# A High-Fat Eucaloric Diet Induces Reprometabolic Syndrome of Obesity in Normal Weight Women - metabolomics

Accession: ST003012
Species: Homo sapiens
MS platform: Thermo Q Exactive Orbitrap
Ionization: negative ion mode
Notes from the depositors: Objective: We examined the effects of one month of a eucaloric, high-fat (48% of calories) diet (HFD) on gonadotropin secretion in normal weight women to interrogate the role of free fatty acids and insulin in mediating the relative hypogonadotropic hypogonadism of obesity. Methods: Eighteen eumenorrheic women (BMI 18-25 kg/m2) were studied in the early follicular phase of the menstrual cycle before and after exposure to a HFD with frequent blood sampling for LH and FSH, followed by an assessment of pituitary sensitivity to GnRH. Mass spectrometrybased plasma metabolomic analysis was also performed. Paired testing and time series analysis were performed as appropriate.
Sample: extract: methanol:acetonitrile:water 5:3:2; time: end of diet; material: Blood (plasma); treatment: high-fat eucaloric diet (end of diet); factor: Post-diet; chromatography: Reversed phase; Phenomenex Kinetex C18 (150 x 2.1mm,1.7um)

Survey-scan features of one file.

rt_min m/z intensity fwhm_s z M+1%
2.11 353.184 6.2e4 6 - -
2.11 319.177 5.3e4 10 - -
2.11 501.111 4.9e4 14 - -
2.11 373.260 3.9e4 6 - -
2.11 359.245 3.5e4 5 - -
2.11 379.198 5.4e4 7 - -
2.11 411.385 5.0e4 4 - -
2.12 419.152 2.8e5 14 1 28
2.12 359.263 2.1e5 9 - -
2.12 407.283 8.8e4 21 - -
2.12 367.199 7.2e4 9 - -
2.12 225.186 4.7e4 2 - -
2.12 233.155 4.2e4 9 - -
2.12 417.268 3.0e5 13 1 26
2.12 243.197 2.7e5 3 - -
2.12 357.247 1.3e5 15 - -
2.12 273.111 1.0e5 2 - -
2.12 425.131 9.9e4 13 - -
2.12 161.133 8.4e4 3 - -
2.12 448.174 8.3e4 2 - -
2.12 842.591 6.2e4 10 - -
2.12 219.102 6.0e4 2 - -
2.12 277.185 5.2e4 4 - -
2.12 470.190 4.7e4 7 - -
2.12 487.197 4.3e4 7 - -
2.13 309.208 1.6e5 6 - -
2.13 339.236 8.2e4 15 - -
2.13 371.066 6.3e4 2 - -
2.13 211.134 2.8e5 3 1 14
2.15 158.975 3.9e4 3 - -
2.15 446.171 4.6e5 14 1 27
2.15 285.186 2.0e5 4 - -
2.15 490.149 1.8e5 10 - -
2.15 481.266 9.1e4 10 - -
2.15 421.263 8.5e4 19 - -
2.15 213.186 8.4e4 7 - -
2.15 329.176 7.1e4 4 - -
2.15 361.242 4.6e4 7 - -
2.15 434.154 4.6e4 4 - -
2.15 311.014 4.0e4 16 - -
2.15 84.021 4.0e4 3 - -
2.15 522.391 3.6e4 2 - -
2.16 229.181 2.5e5 8 1 22
2.16 285.207 2.2e5 3 - -
2.16 385.171 1.5e5 10 - -
2.16 225.110 1.4e5 2 - -
2.16 487.419 1.1e5 2 - -
2.16 463.329 9.0e4 3 - -
2.16 791.565 4.1e5 23 - -
2.16 459.203 3.7e5 4 1 31
2.16 816.577 3.2e5 25 1 53
2.16 890.593 2.8e5 21 - -
2.16 818.592 2.2e5 26 1 51
2.16 876.577 1.6e5 28 - -
2.16 804.576 1.5e5 24 - -
2.16 371.244 9.9e4 2 - -
2.16 421.300 9.2e4 24 - -
2.16 297.207 8.2e4 6 - -
2.16 742.540 7.1e4 23 - -
2.16 329.234 5.9e4 6 - -
2.16 841.580 4.9e4 8 - -
2.16 96.177 4.2e4 10 - -
2.17 431.177 1.3e5 3 - -
2.17 428.874 7.0e4 2 - -
2.17 430.871 5.9e4 2 - -
2.18 91.021 1.9e5 2 - -
2.19 225.149 1.1e5 3 - -
2.19 877.580 1.1e5 28 1 39
2.19 892.601 6.4e4 12 - -
2.19 830.593 5.2e4 18 - -
2.19 351.226 4.4e4 3 - -
2.19 127.039 4.3e4 3 - -
2.19 91.021 4.2e5 1 - -
2.19 297.047 2.5e5 2 - -
2.19 852.569 1.8e5 25 - -
2.19 433.152 1.6e5 9 - -
2.19 359.084 1.6e5 2 - -
2.19 253.181 1.5e5 2 - -
2.19 840.577 9.5e4 21 - -
2.19 491.144 8.4e4 9 - -
2.19 316.075 8.0e4 2 - -
2.19 806.591 7.4e4 6 - -
2.19 765.550 6.7e4 23 - -
2.19 319.228 6.3e4 2 - -
2.19 871.692 5.9e4 19 - -
2.20 239.105 2.5e5 3 - -
2.20 421.149 1.4e5 14 - -
2.20 327.218 7.5e4 12 - -
2.20 445.369 6.8e4 10 - -
2.20 162.030 6.5e4 7 - -
2.20 716.525 6.1e4 9 - -
2.20 343.268 7.0e4 26 - -
2.21 323.223 6.1e4 6 - -
2.21 257.176 3.2e5 2 1 13
2.21 343.155 1.8e5 2 - -
2.21 337.239 7.7e4 7 - -
2.21 335.223 5.0e4 3 - -
2.22 241.181 3.3e5 8 1 18
2.22 285.186 1.3e5 2 - -
2.22 315.254 1.3e5 4 - -
2.22 299.223 7.8e4 6 - -
2.22 223.028 7.2e4 2 - -
2.22 139.061 3.8e4 3 - -
2.24 239.126 1.4e5 2 - -
2.24 501.435 1.3e5 2 - -
2.24 315.197 1.2e5 2 - -
2.24 453.322 9.7e4 3 - -
2.24 172.051 6.8e4 3 - -
2.24 148.087 6.3e4 2 - -
2.24 313.182 1.1e5 2 - -
2.25 477.344 1.2e5 2 - -
2.25 579.412 7.7e4 2 - -
2.25 237.150 2.8e5 2 - -
2.25 295.228 2.0e5 3 - -
2.25 221.154 1.3e5 4 - -
2.25 339.327 8.9e4 7 - -
2.25 293.213 6.5e4 1 - -
2.25 381.196 6.2e4 10 - -
2.26 389.275 4.5e5 18 1 25
2.26 271.228 4.2e5 3 1 25
2.26 405.305 3.8e5 14 1 23
2.26 391.289 3.6e5 26 1 23
2.26 449.295 2.3e5 5 1 36
2.26 611.406 1.6e5 9 1 52
2.26 255.197 1.5e5 11 - -
2.26 467.252 8.5e4 28 - -
2.26 343.171 8.4e4 10 - -
2.26 267.197 7.9e4 7 - -
2.26 253.181 8.5e4 1 - -
2.26 151.070 7.4e4 3 - -
2.26 72.992 7.1e4 20 - -
2.26 238.085 6.8e4 3 - -
2.26 844.608 6.8e4 25 - -
2.26 129.029 6.8e4 13 - -
2.26 147.075 6.6e4 3 - -
2.26 160.087 6.2e4 3 - -
2.27 363.255 7.3e4 3 - -
2.27 269.212 4.5e5 5 1 18
2.27 147.055 5.2e4 3 - -
2.27 349.239 4.9e4 4 - -
2.28 431.318 1.4e5 4 - -
2.28 141.066 7.8e4 43 - -
2.28 226.084 7.3e4 4 - -
2.28 94.979 5.4e4 2 - -
2.28 752.561 4.8e4 8 - -
2.29 745.559 7.1e4 18 - -
2.29 439.256 6.6e4 7 - -
2.29 103.039 4.4e4 3 - -
2.30 233.155 3.8e5 2 1 15
2.30 429.301 1.2e5 2 - -
2.30 247.170 1.2e5 2 - -
2.30 177.164 9.3e4 3 - -
2.30 653.359 5.6e4 4 - -
2.30 313.239 4.2e5 3 1 19
2.30 149.009 1.9e5 2 - -
2.30 387.098 1.2e5 1 - -
2.30 368.218 7.8e4 11 - -
2.30 137.054 6.4e4 6 - -
2.30 503.360 5.2e4 2 - -
2.30 750.543 5.0e4 3 - -
2.30 375.256 3.9e4 3 - -
2.31 166.040 3.3e5 2 - -
2.31 433.103 1.0e5 2 - -
2.31 325.239 7.4e4 4 - -
2.31 126.030 6.2e4 2 - -
2.31 315.254 4.5e4 4 - -
2.31 427.182 1.2e5 15 - -
2.31 527.451 7.3e4 2 - -
2.31 795.576 7.0e4 18 - -
2.32 545.264 1.1e5 25 - -
2.32 531.249 9.1e4 25 - -
2.32 647.206 5.8e4 8 - -
2.32 199.081 7.1e4 7 - -
2.32 135.038 6.4e4 9 - -
2.33 217.084 7.2e4 3 - -
2.33 139.061 7.1e4 4 - -
2.33 201.097 5.8e4 5 - -
2.33 365.265 2.4e5 7 - -
2.33 341.174 2.3e5 11 - -
2.33 283.228 1.3e5 2 - -
2.34 891.596 1.8e5 19 1 27
2.34 587.239 1.0e5 16 - -
2.34 549.290 9.9e4 28 - -
2.34 375.274 7.5e4 5 - -
2.34 200.173 6.4e4 3 - -
2.34 363.255 6.3e4 2 - -
2.34 495.318 6.2e4 4 - -
2.34 128.958 5.9e4 3 - -
2.35 265.181 6.7e4 1 - -
2.35 285.244 6.1e4 4 - -
2.35 238.110 4.9e4 3 - -
2.36 250.145 4.0e5 2 - -
2.36 257.212 1.6e5 8 - -
2.36 169.061 6.9e4 17 - -
2.36 339.236 5.2e4 3 - -
2.37 467.233 2.9e5 26 - -
2.37 489.359 6.7e4 2 - -
2.37 617.063 9.6e4 2 - -
2.37 339.254 8.9e4 4 - -
2.37 168.077 6.9e4 14 - -
